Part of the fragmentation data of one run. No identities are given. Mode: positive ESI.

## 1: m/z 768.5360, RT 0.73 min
376.2592 999
393.2851 523
768.5325 145
751.5096 78
453.1630 17
454.1708 17
394.2728 12

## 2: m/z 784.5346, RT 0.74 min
376.2585 999
393.2838 650
392.2526 312
784.5253 153
767.5001 135
409.2819 32
374.2439 24
308.1952 20
398.2386 10

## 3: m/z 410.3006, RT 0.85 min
393.2566 999
309.2002 271
375.2475 264
308.1977 78
207.1142 28
149.0236 25
208.1158 23
224.1397 21
225.1426 18
57.0730 18
291.1856 12
393.2129 10

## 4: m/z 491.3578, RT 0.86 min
491.3507 999
392.2590 599
478.3191 280
308.1942 261
374.2471 160
100.1157 159
449.2922 132
434.2609 119
195.0359 111
478.3477 102
478.3390 68
434.2717 65
224.1383 62
389.2094 61
371.2077 60
59.0673 32
448.2755 22

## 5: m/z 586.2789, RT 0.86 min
586.2814 999
195.0354 786
116.9693 156
308.1994 36
327.2328 12
159.0233 9

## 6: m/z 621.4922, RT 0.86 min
230.2477 999
621.4982 743
361.2692 288
230.2683 50
189.8640 47
212.2421 25

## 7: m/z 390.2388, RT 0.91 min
390.2387 999
372.2265 367
195.0362 192
196.0393 186
306.1808 108
372.0574 108
116.9680 81
288.1693 46
357.2021 42
329.9601 40
316.1646 34
355.2992 33
57.0739 28
373.2432 28
117.9716 28
222.1310 19
329.9808 18
134.9779 17

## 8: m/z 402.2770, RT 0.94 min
59.0631 999
133.0645 754
402.2773 546
251.1284 425
60.0637 143
385.1986 132
342.0970 120
367.2853 119
349.2757 108
385.3271 85
385.3109 71
385.2325 57
235.1280 55
318.2156 51
331.2657 45
342.0169 40
349.3032 39
139.1120 33

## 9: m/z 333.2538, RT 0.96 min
333.2554 999
282.0528 178
224.0645 114
315.1617 105
259.1878 95
298.2589 66
119.0900 64
298.2329 59
272.9505 56
277.1956 54
249.1953 54
213.2423 50
271.2523 42
110.1062 36
149.0245 31
119.0808 28
139.1157 20
287.1736 14

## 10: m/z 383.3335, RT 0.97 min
383.3294 999
366.3021 107
236.9220 57
81.0717 43
59.0624 42
331.2646 42
365.1672 36
278.9947 31
260.9771 30
247.2431 29
219.0164 28
322.9963 25
161.1018 24
157.1011 23
262.9604 23
260.9640 23
257.2112 22
200.9631 20

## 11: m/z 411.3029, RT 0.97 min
411.2989 999
217.0158 968
338.2107 764
149.0227 353
293.0048 168
293.0167 140
320.2027 117
310.1856 115
394.2705 97
394.3015 97
355.2047 92
123.1195 73
394.2314 32
232.9806 25
231.0737 25
150.0207 20

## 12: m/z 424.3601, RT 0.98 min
407.3394 999
133.0882 939
239.1456 875
59.0618 815
89.0612 701
230.2453 644
407.1622 642
407.3228 571
406.2307 428
364.1956 405
195.0334 296
365.1375 270
149.0236 129

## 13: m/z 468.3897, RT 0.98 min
184.0734 999
450.2879 317
468.3856 206
274.2694 165
283.1721 105
125.0009 99
104.1085 82
86.0994 54
274.2771 44
203.1840 38
89.0624 38
274.2976 29
177.1107 24

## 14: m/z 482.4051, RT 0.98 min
482.4119 999
283.1753 856
465.4066 489
465.2630 391
465.3515 326
385.3043 296
385.2863 237
465.3656 195
177.1133 161
89.0569 142
133.0828 139
283.1970 102
195.0318 63

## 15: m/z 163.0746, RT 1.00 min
105.0354 999
163.0774 839
77.0408 530
115.0553 61
133.0748 49
53.0405 31
102.9638 29
95.0508 28
51.0264 20
50.0153 20

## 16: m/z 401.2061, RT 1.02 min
59.0631 999
401.2038 858
296.9565 148
289.0686 84
260.9630 53
340.9764 45
59.0863 41
141.0570 19
341.1980 15
338.8974 15

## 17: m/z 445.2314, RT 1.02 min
445.2266 999
59.0633 371
260.8969 139
265.1404 70
384.9914 42
195.0415 30

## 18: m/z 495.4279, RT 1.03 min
495.4215 999
184.0735 644
437.3708 528
59.0630 241
185.0783 232
374.9353 204
435.1827 176
446.2941 89
435.2210 88
392.9506 56
349.1703 52
125.0006 47
216.9579 41
478.3176 31
185.0997 19

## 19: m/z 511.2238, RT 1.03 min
511.2226 999
393.1407 295
390.9674 133
333.1249 111
119.0845 51
433.1702 49
215.0458 44
187.0156 37
293.0921 35
83.0520 18

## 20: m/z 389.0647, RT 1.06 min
195.0362 999
116.9687 329
371.0535 193
389.0625 70
134.9793 46
335.2953 31
329.0044 22
152.9884 20
268.9588 14

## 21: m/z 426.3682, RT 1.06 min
426.3663 999
59.0635 513
408.2533 326
409.2776 212
285.2418 184
424.4355 108
409.3048 106
365.6859 100
409.3295 88
381.9796 77
313.1432 69
179.1424 52
89.0696 37
184.0692 35
149.0260 32
388.2889 26
114.0948 23

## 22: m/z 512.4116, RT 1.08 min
318.3005 999
394.1445 360
327.2048 353
434.1725 340
512.4072 287
495.2336 269
512.4191 219
184.0744 169
483.2483 159
495.3027 134
394.1768 96
393.1451 96
390.9730 96
133.0851 74
274.2759 60
59.0616 56
494.3295 54
216.0517 53

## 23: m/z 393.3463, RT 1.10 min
376.2590 999
393.3473 106
302.1879 62
293.1845 44
292.2037 31
320.2605 24
209.1288 20
275.1751 16
123.1167 12
375.0602 10

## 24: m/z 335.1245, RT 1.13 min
335.1229 999
256.9657 161
274.9735 136
214.9769 67
195.0406 51
59.0687 14
216.9545 13
98.9765 9

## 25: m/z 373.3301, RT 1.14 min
337.3055 999
356.1090 790
313.1686 570
319.2968 366
271.9308 362
289.9534 349
59.0614 326
245.2244 275
356.2804 166
355.3274 166
302.1294 153
253.1419 140
83.0883 107
271.9446 72
60.0659 68
263.2397 48
242.1115 46
95.0841 29

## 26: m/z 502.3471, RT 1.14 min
484.2709 999
502.3465 656
361.2686 334
493.8347 195
444.2595 185
177.1118 175
89.0614 83
175.1131 39

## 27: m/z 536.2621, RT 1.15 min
519.2450 999
536.2557 642
399.1747 302
105.0713 171
279.1290 169
133.0668 145
518.3788 115
503.1174 38
239.1429 26

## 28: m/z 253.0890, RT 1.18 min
195.0361 999
116.9685 792
59.0632 385
253.0882 122
134.9799 64
88.9380 37
114.9529 34
152.9888 31

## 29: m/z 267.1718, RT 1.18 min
98.9854 999
267.1697 289
155.0489 260
211.1103 218
80.9744 71
206.9827 23
95.0892 15

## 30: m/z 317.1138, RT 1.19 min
317.1152 999
256.9641 277
196.9214 91
175.0400 86
196.9491 76
274.9755 72
98.9762 64
274.9988 48
174.0356 48
214.9503 42
191.1145 40
136.9327 38
300.2656 13
189.0529 10

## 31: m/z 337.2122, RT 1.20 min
59.0633 999
337.2135 305
216.9478 136
279.0970 135
295.0368 75
277.0779 55
201.0423 31
59.0903 19
276.9008 15
256.9636 14
178.0663 12
256.9749 11

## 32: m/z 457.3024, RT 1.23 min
457.3069 999
59.0626 271
314.9839 190
399.2549 162
354.9842 84
256.9681 71
396.9809 65
339.0031 60
397.2812 48
250.9929 39
216.9549 36
397.2264 32
397.0014 32
337.2047 30
60.8986 25
104.1060 25

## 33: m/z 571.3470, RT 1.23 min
571.3502 999
184.0733 207
186.0770 101
185.0791 100
553.3442 68
554.2267 44
124.9986 38
187.0758 29
86.1000 27
553.3719 25
510.2070 24
104.1089 24
87.1006 13
509.3116 12
195.0391 9
166.0608 7
552.3428 6

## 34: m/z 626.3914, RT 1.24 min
568.3394 999
184.0733 150
626.3918 111
550.3276 42
503.1845 24
104.1077 17
564.2422 13
566.5378 10

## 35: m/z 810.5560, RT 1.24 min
810.5518 999
616.1744 505
793.5269 143
291.2303 21
625.5050 18
195.0339 17
133.0879 16
177.1077 12
175.0953 10
557.1631 9
71.0860 9
807.9240 7
309.1985 6
667.4192 6
273.2145 5

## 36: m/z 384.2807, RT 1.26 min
326.2330 999
59.0632 139
331.2568 124
367.3722 116
367.2504 116
366.2865 116
349.2588 113
348.2934 113
177.1089 101
221.1879 90
349.2971 85
190.1616 83
176.1047 80
367.2802 58
135.1189 53
121.1006 50
384.2810 30
331.3026 28

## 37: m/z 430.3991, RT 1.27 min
430.3990 999
59.0623 309
333.2552 55
333.2990 55
133.0907 35
384.3275 30
243.1055 16

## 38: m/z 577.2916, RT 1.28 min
577.2886 999
456.9417 91
325.2272 90
184.0760 81
59.0617 57
125.0018 44
456.2014 30

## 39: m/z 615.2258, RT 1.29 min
573.1777 999
495.1282 477
377.0598 282
615.2307 262
494.1519 250
455.0972 197
421.2261 136
119.0858 99
495.0159 88
494.1714 88
555.2047 62
337.0248 24

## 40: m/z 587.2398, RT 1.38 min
587.2399 999
59.0634 113
195.0364 27
393.3041 21
393.3522 20
253.0887 14
371.0559 13
585.3604 12
393.0427 9
383.1490 9
270.0867 8
481.1074 7
525.1738 6
483.1577 6
481.1320 6
116.9666 6
389.0605 6

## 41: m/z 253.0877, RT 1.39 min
195.0365 999
116.9684 655
59.0632 343
253.0906 110
134.9786 61
114.9532 30
88.9380 27
152.9896 18

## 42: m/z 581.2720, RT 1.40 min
581.2746 999
59.0640 92
499.1628 37
195.0316 26
520.9520 19
455.1858 18
417.1460 17
378.3132 16
343.1841 15
523.3546 9
521.1292 9
496.3431 9
477.0187 9
457.1662 9
481.3075 8

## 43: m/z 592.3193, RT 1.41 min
533.2593 999
575.4104 171
534.2754 136
293.2388 131
398.2440 127
503.1864 105
146.9826 101
367.1941 94
534.3492 91
564.2327 84
512.4059 80
533.3395 72
549.1932 64
409.2640 61
59.0640 60
104.1082 58
387.2828 54
534.3714 45

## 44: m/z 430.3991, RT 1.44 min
430.4008 999
59.0629 530
184.0733 21
285.1643 20
267.1603 13
115.0739 6

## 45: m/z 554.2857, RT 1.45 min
496.3397 999
184.0737 537
413.2685 493
554.2870 279
125.0009 21
104.1134 18
478.3306 17
365.2953 17
505.0518 15
86.0966 10

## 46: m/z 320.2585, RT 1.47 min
320.2570 999
303.2446 144
303.2790 108
98.9774 77
219.0515 69
303.2126 54
260.2148 50
158.9978 46
140.0003 37
119.0872 34
291.2860 26
147.1094 25
161.1285 13

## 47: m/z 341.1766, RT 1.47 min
341.1779 999
165.0204 68
179.0847 31
281.1101 30
205.0493 25
220.9530 17
119.0186 13
231.0612 9

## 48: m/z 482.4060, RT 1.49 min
482.4058 999
283.1738 919
465.3712 220
177.1147 164
283.0496 138
133.0868 126
89.0612 97
385.2828 81
184.0844 74
104.1053 70
288.2884 70
221.1439 41
133.0815 32
133.0921 32
465.3939 30
425.3329 28
346.1170 25
59.0640 11

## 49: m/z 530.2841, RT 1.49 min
389.2658 999
471.2358 90
388.2916 61
269.2203 51
203.1782 44
173.0967 41
103.0393 37
119.0840 34
95.0830 30
471.2564 22
145.0987 19

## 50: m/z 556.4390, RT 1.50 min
498.3403 999
556.4423 999
415.2820 790
371.2312 386
184.0734 357
497.3415 277
185.0753 155
268.1627 73
554.6603 70
453.1749 63
186.0761 61
133.0879 51
195.0356 41
89.0588 36
409.1980 20
221.1450 15
177.1250 13

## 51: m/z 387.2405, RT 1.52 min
267.1652 999
285.1729 393
327.1902 251
370.1339 165
195.0331 112
267.1176 105
345.1977 99
59.0617 65
303.1852 56
99.0863 32
116.9675 23
327.0700 19
157.0806 13

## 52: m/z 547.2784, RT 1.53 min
547.2792 999
184.0721 277
59.0629 220
185.0746 146
530.3690 125
383.1573 68
425.1426 52
449.3753 42
529.3821 35
427.0252 31
195.0387 28
119.0841 27
528.3290 23
104.1056 23
487.0146 22
404.2445 20
530.3513 17
105.1093 15

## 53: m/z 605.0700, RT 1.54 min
411.0467 999
217.0176 933
546.3457 360
587.4373 165
528.3485 157
546.3699 154
184.0750 141
441.3293 111
482.7353 67
588.1712 55
104.1054 54
547.3759 53
547.3512 35
535.2988 18

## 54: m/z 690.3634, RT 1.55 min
496.3386 999
690.3660 126
184.0735 104
478.3257 51
104.1088 16

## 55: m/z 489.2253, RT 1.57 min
489.2301 999
237.0765 596
105.0722 313
392.3375 279
195.0387 197
429.0262 146
195.0525 66
119.0471 26

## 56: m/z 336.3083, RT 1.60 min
319.2865 999
151.0973 350
336.3130 286
89.0617 109
319.2054 97
71.0871 84
57.0733 78
85.1031 78
133.0886 77
216.9505 42
91.0579 34
99.1192 32
257.2437 31
119.0822 28
195.0381 27
323.3023 23
59.0755 22
69.0711 16

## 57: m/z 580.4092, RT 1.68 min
522.3557 999
184.0735 521
504.3436 38

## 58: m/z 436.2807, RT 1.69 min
282.2797 999
419.3079 812
376.3230 384
418.2725 203

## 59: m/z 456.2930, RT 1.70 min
315.2806 999
438.2881 915
313.2765 533
314.2805 427
374.2159 282
395.2469 147
284.2824 125
439.2104 104
394.2423 98
367.1889 71
282.2805 62
217.0612 55
216.0674 36
284.2945 21

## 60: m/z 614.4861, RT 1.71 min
614.4816 999
492.2234 119
554.2138 101
492.2109 95
89.0611 90
597.4415 79
597.4591 79
177.1118 79
415.2544 44
133.0878 37
433.1871 22

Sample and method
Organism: Mus musculus
Run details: method: positive ion mode; health: control; genotype: db/m control; material: Kidney
Project: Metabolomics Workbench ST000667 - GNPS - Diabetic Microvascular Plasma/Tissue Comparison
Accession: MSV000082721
